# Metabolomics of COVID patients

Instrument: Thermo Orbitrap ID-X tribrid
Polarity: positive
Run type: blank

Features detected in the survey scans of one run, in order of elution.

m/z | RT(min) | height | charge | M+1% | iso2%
379.2381 | 10.76 | 1.7e5 | - | - | -
384.1934 | 10.77 | 9.1e5 | - | - | -
551.3558 | 10.77 | 4.4e5 | - | - | -
397.2947 | 10.77 | 3.7e5 | - | - | -
433.3291 | 10.77 | 3.4e5 | - | - | -
251.0893 | 10.77 | 3.3e5 | - | - | -
441.3209 | 10.77 | 2.9e5 | - | - | -
409.2926 | 10.77 | 2.6e5 | - | - | -
123.9827 | 10.77 | 2.0e5 | - | - | -
371.2975 | 10.77 | 2.0e5 | - | - | -
499.1281 | 10.77 | 1.9e5 | - | - | -
130.9649 | 10.77 | 1.8e5 | - | - | -
150.9689 | 10.77 | 1.8e5 | - | - | -
267.1930 | 10.77 | 1.7e5 | - | - | -
546.4008 | 10.77 | 1.5e5 | - | - | -
371.2769 | 10.77 | 1.5e5 | - | - | -
435.3448 | 10.77 | 1.4e5 | - | - | -
228.2323 | 10.78 | 9.8e5 | - | - | -
307.2246 | 10.78 | 6.2e5 | - | - | -
284.0838 | 10.78 | 4.3e5 | - | - | -
285.2248 | 10.78 | 2.6e5 | - | - | -
439.2303 | 10.78 | 1.8e5 | - | - | -
257.2111 | 10.78 | 1.7e5 | - | - | -
396.2987 | 10.78 | 1.7e5 | - | - | -
383.2952 | 10.78 | 1.1e6 | - | - | -
398.3142 | 10.78 | 2.9e5 | - | - | -
75.0443 | 10.78 | 2.8e5 | - | - | -
336.3262 | 10.78 | 2.8e5 | - | - | -
195.1379 | 10.78 | 1.9e5 | - | - | -
134.0379 | 10.78 | 1.8e5 | - | - | -
295.2620 | 10.78 | 1.7e5 | - | - | -
441.2459 | 10.78 | 1.6e5 | - | - | -
357.3185 | 10.78 | 1.5e5 | - | - | -
101.0963 | 10.79 | 1.1e6 | - | - | -
297.2248 | 10.79 | 3.8e5 | - | - | -
445.1202 | 10.79 | 2.3e5 | - | - | -
214.0897 | 10.79 | 2.0e5 | - | - | -
297.2610 | 10.79 | 1.9e5 | - | - | -
411.2718 | 10.79 | 1.8e5 | - | - | -
329.1573 | 10.79 | 1.8e5 | - | - | -
307.2091 | 10.79 | 1.7e5 | - | - | -
157.0843 | 10.79 | 1.4e5 | - | - | -
335.2559 | 10.80 | 7.7e5 | - | - | -
325.2352 | 10.80 | 4.9e5 | - | - | -
169.0859 | 10.80 | 4.5e5 | - | - | -
413.2146 | 10.80 | 1.9e5 | - | - | -
119.0190 | 10.80 | 1.6e6 | - | - | -
365.2845 | 10.80 | 1.0e6 | - | - | -
461.3602 | 10.80 | 3.4e5 | - | - | -
377.3027 | 10.80 | 2.9e5 | - | - | -
466.3529 | 10.80 | 2.9e5 | - | - | -
389.2682 | 10.80 | 2.3e5 | - | - | -
449.3238 | 10.80 | 1.7e5 | - | - | -
433.2559 | 10.80 | 1.7e5 | - | - | -
425.3625 | 10.80 | 1.5e5 | - | - | -
136.9542 | 10.81 | 2.2e6 | - | - | -
70.9806 | 10.81 | 1.7e6 | - | - | -
352.3210 | 10.81 | 5.6e5 | 1 | 37 | -
343.1728 | 10.81 | 4.4e5 | - | - | -
311.2196 | 10.81 | 3.7e5 | - | - | -
374.3030 | 10.81 | 3.2e5 | - | - | -
385.1832 | 10.81 | 2.1e5 | - | - | -
76.0759 | 10.81 | 2.1e5 | - | - | -
130.9640 | 10.81 | 2.0e5 | - | - | -
367.2816 | 10.81 | 1.9e5 | - | - | -
451.3765 | 10.81 | 1.7e5 | - | - | -
379.1726 | 10.81 | 1.4e5 | - | - | -
447.3445 | 10.82 | 2.4e5 | - | - | -
341.3234 | 10.82 | 2.2e5 | - | - | -
345.3459 | 10.82 | 1.9e5 | - | - | -
412.2940 | 10.82 | 1.7e5 | - | - | -
316.2120 | 10.82 | 1.6e5 | - | - | -
295.2634 | 10.82 | 1.5e5 | - | - | -
263.1254 | 10.82 | 1.4e5 | - | - | -
498.4519 | 10.82 | 1.9e5 | - | - | -
283.2452 | 10.82 | 1.8e5 | - | - | -
425.2876 | 10.83 | 3.4e5 | - | - | -
355.1728 | 10.83 | 3.0e5 | - | - | -
395.2041 | 10.84 | 2.0e5 | - | - | -
170.9779 | 10.84 | 1.4e5 | - | - | -
136.9896 | 10.84 | 1.4e5 | - | - | -
327.2892 | 10.84 | 3.1e5 | - | - | -
441.2977 | 10.84 | 2.7e5 | - | - | -
293.2452 | 10.84 | 1.8e5 | - | - | -
390.2485 | 10.84 | 1.7e5 | - | - | -
447.2717 | 10.84 | 1.7e5 | - | - | -
321.1310 | 10.84 | 1.5e5 | - | - | -
311.2569 | 10.85 | 1.6e5 | - | - | -
381.2974 | 10.85 | 1.5e5 | - | - | -
433.3653 | 10.85 | 2.9e5 | 1 | 36 | -
397.1833 | 10.85 | 2.8e5 | - | - | -
179.1067 | 10.85 | 2.6e5 | - | - | -
125.0598 | 10.85 | 2.5e5 | - | - | -
303.1468 | 10.85 | 1.5e5 | - | - | -
303.2296 | 10.85 | 1.4e5 | - | - | -
309.2402 | 10.86 | 9.2e5 | 1 | 19 | -
379.3003 | 10.86 | 7.0e5 | - | - | -
327.3079 | 10.86 | 2.6e5 | - | - | -
136.0216 | 10.86 | 2.3e5 | - | - | -
356.3523 | 10.86 | 2.1e5 | - | - | -
403.2458 | 10.86 | 2.1e5 | - | - | -
360.2381 | 10.86 | 2.1e5 | - | - | -
320.2070 | 10.86 | 2.0e5 | - | - | -
463.3761 | 10.86 | 1.8e5 | - | - | -
295.2261 | 10.86 | 1.8e5 | - | - | -
351.2871 | 10.86 | 1.7e5 | - | - | -
247.1304 | 10.86 | 1.5e5 | - | - | -
399.3080 | 10.86 | 1.4e5 | - | - | -
297.1310 | 10.87 | 5.0e5 | - | - | -
299.2405 | 10.87 | 4.1e5 | - | - | -
411.1989 | 10.87 | 2.4e5 | - | - | -
157.0850 | 10.87 | 1.9e5 | - | - | -
671.6188 | 10.87 | 1.8e5 | - | - | -
150.0267 | 10.87 | 1.6e5 | - | - | -
371.3451 | 10.87 | 1.6e5 | - | - | -
431.3496 | 10.87 | 1.4e5 | - | - | -
429.3189 | 10.87 | 2.6e5 | - | - | -
457.2925 | 10.87 | 2.4e5 | - | - | -
281.0997 | 10.87 | 2.3e5 | - | - | -
309.2248 | 10.87 | 2.2e5 | - | - | -
242.2479 | 10.87 | 2.1e5 | - | - | -
333.2404 | 10.87 | 1.7e5 | - | - | -
370.3548 | 10.87 | 1.6e5 | - | - | -
336.2594 | 10.87 | 1.5e5 | - | - | -
253.2138 | 10.88 | 7.6e5 | - | - | -
383.3308 | 10.88 | 5.4e5 | 1 | 32 | -
338.3419 | 10.88 | 4.9e5 | - | - | -
385.2925 | 10.88 | 3.2e5 | - | - | -
473.3451 | 10.88 | 1.7e5 | - | - | -
87.0293 | 10.88 | 1.7e5 | - | - | -
119.0554 | 10.88 | 1.7e5 | - | - | -
369.1519 | 10.88 | 1.4e5 | - | - | -
275.2583 | 10.89 | 2.9e5 | - | - | -
237.1489 | 10.89 | 2.2e5 | - | - | -
349.2352 | 10.89 | 1.4e5 | - | - | -
203.0590 | 10.89 | 1.4e5 | - | - | -
273.2062 | 10.89 | 5.0e5 | - | - | -
311.2405 | 10.89 | 3.9e5 | - | - | -
183.1014 | 10.89 | 2.5e5 | - | - | -
371.1674 | 10.89 | 1.7e5 | - | - | -
89.0419 | 10.90 | 8.1e5 | - | - | -
341.2664 | 10.90 | 5.0e5 | - | - | -
328.0228 | 10.90 | 4.4e5 | - | - | -
399.2054 | 10.90 | 3.4e5 | - | - | -
449.3604 | 10.90 | 2.8e5 | - | - | -
378.3343 | 10.90 | 2.4e5 | - | - | -
497.3967 | 10.90 | 2.0e5 | - | - | -
399.3580 | 10.90 | 2.0e5 | - | - | -
319.2845 | 10.90 | 1.8e5 | - | - | -
130.9648 | 10.90 | 1.8e5 | - | - | -
309.2768 | 10.90 | 1.7e5 | - | - | -
332.2797 | 10.90 | 1.6e5 | - | - | -
279.1932 | 10.90 | 1.5e5 | - | - | -
321.2250 | 10.90 | 1.5e5 | - | - | -
119.0190 | 10.91 | 1.7e6 | - | - | -
335.2216 | 10.91 | 4.4e5 | - | - | -
197.1172 | 10.91 | 2.1e5 | - | - | -
418.2799 | 10.91 | 2.0e5 | - | - | -
479.3711 | 10.91 | 1.8e5 | - | - | -
354.3367 | 10.91 | 1.8e5 | - | - | -
241.1799 | 10.91 | 1.8e5 | - | - | -
211.1328 | 10.91 | 1.7e5 | - | - | -
330.0185 | 10.91 | 1.6e5 | - | - | -
436.2907 | 10.91 | 1.5e5 | - | - | -
363.1117 | 10.91 | 1.5e5 | - | - | -
357.2037 | 10.91 | 7.5e5 | 1 | 18 | -
235.2057 | 10.91 | 3.0e5 | - | - | -
205.0859 | 10.91 | 2.7e5 | - | - | -
394.2952 | 10.91 | 2.3e5 | - | - | -
665.5696 | 10.91 | 2.0e5 | - | - | -
231.1590 | 10.91 | 2.0e5 | - | - | -
227.0402 | 10.91 | 1.6e5 | - | - | -
255.1575 | 10.91 | 1.5e5 | - | - | -
427.3782 | 10.91 | 1.4e5 | - | - | -
313.1259 | 10.91 | 1.4e5 | - | - | -
432.2957 | 10.91 | 1.4e5 | - | - | -
297.2790 | 10.92 | 1.0e6 | 1 | 21 | -
381.3159 | 10.92 | 5.6e5 | - | - | -
383.3520 | 10.92 | 2.2e5 | - | - | -
427.3035 | 10.92 | 2.2e5 | - | - | -
130.9648 | 10.92 | 2.1e5 | - | - | -
195.1016 | 10.92 | 1.8e5 | - | - | -
433.3528 | 10.92 | 1.5e5 | - | - | -
107.0856 | 10.92 | 1.4e5 | - | - | -
229.1410 | 10.93 | 2.5e5 | - | - | -
87.0814 | 10.93 | 2.5e5 | - | - | -
406.2802 | 10.93 | 1.8e5 | - | - | -
365.3413 | 10.93 | 1.8e5 | - | - | -
406.3374 | 10.93 | 1.7e5 | - | - | -
234.9219 | 10.93 | 1.7e5 | - | - | -
268.2718 | 10.93 | 1.7e5 | - | - | -
236.0716 | 10.93 | 1.5e5 | - | - | -
321.1673 | 10.93 | 1.4e5 | - | - | -
313.2562 | 10.93 | 4.3e5 | - | - | -
169.0859 | 10.93 | 3.8e5 | - | - | -
325.1260 | 10.93 | 2.4e5 | - | - | -
332.2433 | 10.93 | 1.5e5 | - | - | -
120.1020 | 10.95 | 2.3e6 | - | - | -
405.3340 | 10.95 | 7.3e5 | - | - | -
375.3234 | 10.95 | 6.2e5 | 1 | 23 | -
311.1103 | 10.95 | 1.5e5 | - | - | -
295.2266 | 10.95 | 1.4e5 | - | - | -
353.3415 | 10.95 | 4.7e5 | - | - | -
183.1015 | 10.95 | 2.9e5 | - | - | -
395.2770 | 10.95 | 2.3e5 | - | - | -
383.1677 | 10.96 | 2.3e5 | - | - | -
336.2593 | 10.96 | 1.8e5 | - | - | -
539.4074 | 10.96 | 1.7e5 | - | - | -
415.2302 | 10.96 | 1.5e5 | - | - | -
423.1990 | 10.96 | 1.4e5 | - | - | -
277.2141 | 10.97 | 4.4e5 | - | - | -
722.5271 | 10.97 | 2.9e5 | - | - | -
323.2406 | 10.97 | 2.5e5 | - | - | -
300.2900 | 10.97 | 2.2e5 | - | - | -
298.2742 | 10.97 | 1.9e5 | - | - | -
369.1519 | 10.97 | 1.6e5 | - | - | -
445.3654 | 10.97 | 2.2e5 | - | - | -
180.1360 | 10.97 | 1.4e5 | - | - | -
367.3002 | 10.98 | 5.9e5 | 1 | 29 | -
309.2974 | 10.98 | 4.2e5 | - | - | -
325.2561 | 10.98 | 3.3e5 | - | - | -
101.0098 | 10.98 | 2.2e5 | - | - | -
482.4571 | 10.98 | 2.2e5 | - | - | -
451.3397 | 10.98 | 1.8e5 | - | - | -
195.1380 | 10.98 | 1.7e5 | - | - | -
121.1054 | 10.98 | 1.6e5 | - | - | -
297.2426 | 10.99 | 3.7e5 | - | - | -
169.0859 | 10.99 | 3.5e5 | - | - | -
423.3833 | 10.99 | 2.6e5 | - | - | -
366.2879 | 10.99 | 2.5e5 | - | - | -
315.2382 | 10.99 | 2.2e5 | - | - | -
369.2811 | 10.99 | 1.7e5 | - | - | -
441.2460 | 10.99 | 1.6e5 | - | - | -
102.0996 | 10.99 | 1.6e5 | - | - | -
429.2707 | 10.99 | 1.4e5 | - | - | -
313.1688 | 10.99 | 5.0e5 | - | - | -
267.1633 | 10.99 | 3.0e5 | - | - | -
299.1896 | 10.99 | 2.9e5 | - | - | -
237.0794 | 10.99 | 1.7e5 | - | - | -
119.0190 | 11.00 | 1.8e6 | - | - | -
267.2296 | 11.00 | 1.0e6 | 1 | 17 | -
317.1208 | 11.00 | 5.6e5 | - | - | -
367.3358 | 11.00 | 3.7e5 | - | - | -
309.1674 | 11.00 | 3.1e5 | - | - | -
317.1624 | 11.00 | 2.9e5 | - | - | -
232.8904 | 11.00 | 2.6e5 | - | - | -
324.2593 | 11.00 | 1.8e5 | - | - | -
329.2001 | 11.00 | 1.8e5 | - | - | -
315.2717 | 11.00 | 1.7e5 | - | - | -
335.2404 | 11.00 | 1.7e5 | - | - | -
241.2163 | 11.00 | 1.5e5 | - | - | -
241.1409 | 11.00 | 1.4e5 | - | - | -
367.2160 | 11.00 | 1.4e5 | - | - | -
70.9806 | 11.01 | 2.2e6 | - | - | -
399.3081 | 11.01 | 2.0e5 | - | - | -
197.1163 | 11.01 | 1.5e5 | - | - | -
167.1067 | 11.01 | 1.4e5 | - | - | -
215.0526 | 11.01 | 2.6e5 | - | - | -
311.1832 | 11.01 | 1.9e5 | - | - | -
123.0417 | 11.01 | 1.8e5 | - | - | -
419.3500 | 11.01 | 1.8e5 | - | - | -
267.1204 | 11.02 | 7.3e5 | - | - | -
130.9651 | 11.02 | 2.7e5 | - | - | -
205.0858 | 11.02 | 2.1e5 | - | - | -
421.3292 | 11.02 | 2.0e5 | - | - | -
443.3343 | 11.02 | 1.8e5 | - | - | -
685.4356 | 11.02 | 1.8e5 | - | - | -
382.3197 | 11.02 | 1.4e5 | - | - | -
278.2456 | 11.03 | 5.7e5 | - | - | -
311.2559 | 11.03 | 2.2e5 | - | - | -
246.9439 | 11.03 | 2.5e5 | - | - | -
375.2504 | 11.03 | 1.7e5 | - | - | -
214.9176 | 11.04 | 8.9e5 | - | - | -
313.2739 | 11.04 | 5.6e5 | - | - | -
663.4538 | 11.04 | 5.5e5 | 1 | 46 | -
723.5304 | 11.04 | 1.9e5 | - | - | -
203.0591 | 11.04 | 1.9e5 | - | - | -
285.2426 | 11.04 | 1.5e5 | - | - | -
326.2956 | 11.05 | 6.7e5 | - | - | -
392.2643 | 11.05 | 1.8e5 | - | - | -
386.3451 | 11.05 | 1.8e5 | - | - | -
232.9282 | 11.05 | 1.6e5 | - | - | -
415.2367 | 11.05 | 4.2e5 | - | - | -
282.2793 | 11.05 | 3.3e5 | - | - | -
355.2822 | 11.05 | 2.0e5 | - | - | -
353.2663 | 11.06 | 2.8e6 | 1 | 19 | -
149.0121 | 11.06 | 1.7e6 | - | - | -
106.9639 | 11.07 | 1.9e6 | - | - | -
103.0068 | 11.07 | 4.8e5 | - | - | -
183.1015 | 11.07 | 2.6e5 | - | - | -
378.2486 | 11.07 | 2.2e5 | - | - | -
339.1414 | 11.07 | 3.3e5 | - | - | -
331.2845 | 11.07 | 3.0e5 | - | - | -
144.9921 | 11.08 | 1.9e5 | - | - | -
220.9425 | 11.08 | 1.9e5 | - | - | -
241.0683 | 11.08 | 1.4e5 | - | - | -
163.1117 | 11.09 | 1.7e5 | - | - | -
409.3109 | 11.09 | 3.7e5 | - | - | -
361.2348 | 11.09 | 1.8e5 | - | - | -
363.1116 | 11.09 | 1.7e5 | - | - | -
356.2796 | 11.09 | 1.6e5 | - | - | -
503.4074 | 11.09 | 1.5e5 | - | - | -
357.2997 | 11.09 | 1.4e5 | - | - | -
127.0754 | 11.10 | 1.6e5 | - | - | -
255.0839 | 11.10 | 1.6e5 | - | - | -
150.9688 | 11.10 | 1.5e5 | - | - | -
379.2819 | 11.11 | 2.6e5 | - | - | -
245.0333 | 11.11 | 1.6e5 | - | - | -
104.9483 | 11.11 | 1.0e6 | - | - | -
112.1122 | 11.11 | 3.6e5 | - | - | -
255.1565 | 11.11 | 1.4e5 | - | - | -
299.0803 | 11.11 | 1.4e5 | - | - | -
170.9057 | 11.12 | 1.8e5 | - | - | -
101.0963 | 11.13 | 1.1e6 | - | - | -
205.0857 | 11.13 | 1.8e5 | - | - | -
179.1066 | 11.13 | 1.5e5 | - | - | -
101.0599 | 11.13 | 1.5e5 | - | - | -
106.9639 | 11.13 | 2.1e6 | - | - | -
325.2715 | 11.13 | 1.3e6 | 1 | 24 | -
422.3264 | 11.13 | 2.1e5 | - | - | -
270.2792 | 11.13 | 1.6e5 | - | - | -
171.0646 | 11.13 | 1.5e5 | - | - | -
329.2875 | 11.13 | 1.5e5 | - | - | -
303.2895 | 11.14 | 5.3e5 | 1 | 28 | -
87.0815 | 11.14 | 1.7e5 | - | - | -
351.2507 | 11.14 | 1.5e5 | - | - | -
385.2348 | 11.15 | 5.6e5 | 1 | 28 | -
90.9488 | 11.15 | 3.7e5 | - | - | -
363.2528 | 11.15 | 4.5e5 | 1 | 27 | -
403.3203 | 11.15 | 2.4e5 | - | - | -
417.3361 | 11.15 | 1.7e5 | - | - | -
149.0121 | 11.16 | 1.7e6 | - | - | -
367.2818 | 11.16 | 1.5e5 | - | - | -
297.1674 | 11.16 | 1.4e5 | - | - | -
149.0233 | 11.17 | 1.3e6 | - | - | -
205.0856 | 11.17 | 1.8e5 | - | - | -
236.0716 | 11.17 | 1.7e5 | - | - | -
135.9566 | 11.17 | 1.7e5 | - | - | -
327.1842 | 11.17 | 1.6e5 | - | - | -
69.0701 | 11.17 | 1.5e5 | - | - | -
70.9806 | 11.17 | 2.5e6 | - | - | -
118.9639 | 11.17 | 1.6e6 | - | - | -
295.1154 | 11.17 | 4.2e5 | - | - | -
285.0946 | 11.17 | 4.0e5 | - | - | -
198.9400 | 11.17 | 2.9e5 | - | - | -
353.1934 | 11.17 | 1.8e5 | - | - | -
211.2056 | 11.17 | 1.6e5 | - | - | -
539.4073 | 11.18 | 1.6e5 | - | - | -
351.2714 | 11.18 | 1.6e5 | - | - | -
183.1015 | 11.19 | 2.5e5 | - | - | -
341.1935 | 11.19 | 1.8e5 | - | - | -
227.0402 | 11.19 | 1.5e5 | - | - | -
149.0121 | 11.19 | 1.9e6 | - | - | -
228.1958 | 11.19 | 4.1e5 | - | - | -
279.1017 | 11.20 | 1.8e5 | - | - | -
368.3035 | 11.20 | 1.5e5 | - | - | -
384.3471 | 11.20 | 1.5e5 | - | - | -
457.3502 | 11.21 | 1.6e5 | - | - | -
406.3291 | 11.21 | 1.5e5 | - | - | -
106.9639 | 11.21 | 2.0e6 | - | - | -
162.9914 | 11.21 | 2.1e5 | - | - | -
369.2975 | 11.21 | 1.9e5 | - | - | -
211.1322 | 11.21 | 1.4e5 | - | - | -
433.3525 | 11.21 | 1.4e5 | - | - | -
120.9413 | 11.21 | 1.4e5 | - | - | -
344.3424 | 11.22 | 1.8e6 | - | - | -
118.9903 | 11.22 | 1.8e5 | - | - | -
73.0650 | 11.23 | 9.8e5 | - | - | -
241.1410 | 11.23 | 1.4e5 | - | - | -
130.9652 | 11.23 | 3.4e5 | - | - | -
102.9704 | 11.24 | 7.5e5 | - | - | -
179.1063 | 11.25 | 1.5e5 | - | - | -
191.0226 | 11.25 | 1.5e5 | - | - | -
321.1674 | 11.25 | 1.5e5 | - | - | -
119.0190 | 11.25 | 2.1e6 | - | - | -
118.9638 | 11.25 | 1.5e6 | - | - | -
122.9749 | 11.25 | 1.2e6 | - | - | -
104.9482 | 11.25 | 1.1e6 | - | - | -
101.0963 | 11.25 | 1.1e6 | - | - | -
315.2533 | 11.25 | 1.5e5 | - | - | -
234.9218 | 11.25 | 1.5e5 | - | - | -
213.1462 | 11.25 | 1.5e5 | - | - | -
136.9542 | 11.26 | 2.9e6 | - | - | -
413.3239 | 11.26 | 6.7e5 | 1 | 24 | -
391.3418 | 11.26 | 3.6e5 | 1 | 26 | -
396.2985 | 11.26 | 1.4e5 | - | - | -
216.9112 | 11.27 | 6.9e5 | - | - | -
447.3808 | 11.27 | 2.5e5 | - | - | -
184.8850 | 11.27 | 2.6e5 | - | - | -
118.9798 | 11.28 | 1.5e6 | - | - | -
177.0071 | 11.28 | 1.5e5 | - | - | -
131.9615 | 11.29 | 1.1e6 | - | - | -
202.9320 | 11.29 | 5.6e5 | - | - | -
149.0121 | 11.30 | 1.7e6 | - | - | -
108.9593 | 11.31 | 8.4e5 | - | - | -
205.0859 | 11.31 | 1.6e5 | - | - | -
353.2871 | 11.32 | 2.3e5 | - | - | -
106.9639 | 11.33 | 2.0e6 | - | - | -
417.3702 | 11.33 | 3.3e5 | - | - | -
395.3884 | 11.33 | 2.2e5 | - | - | -
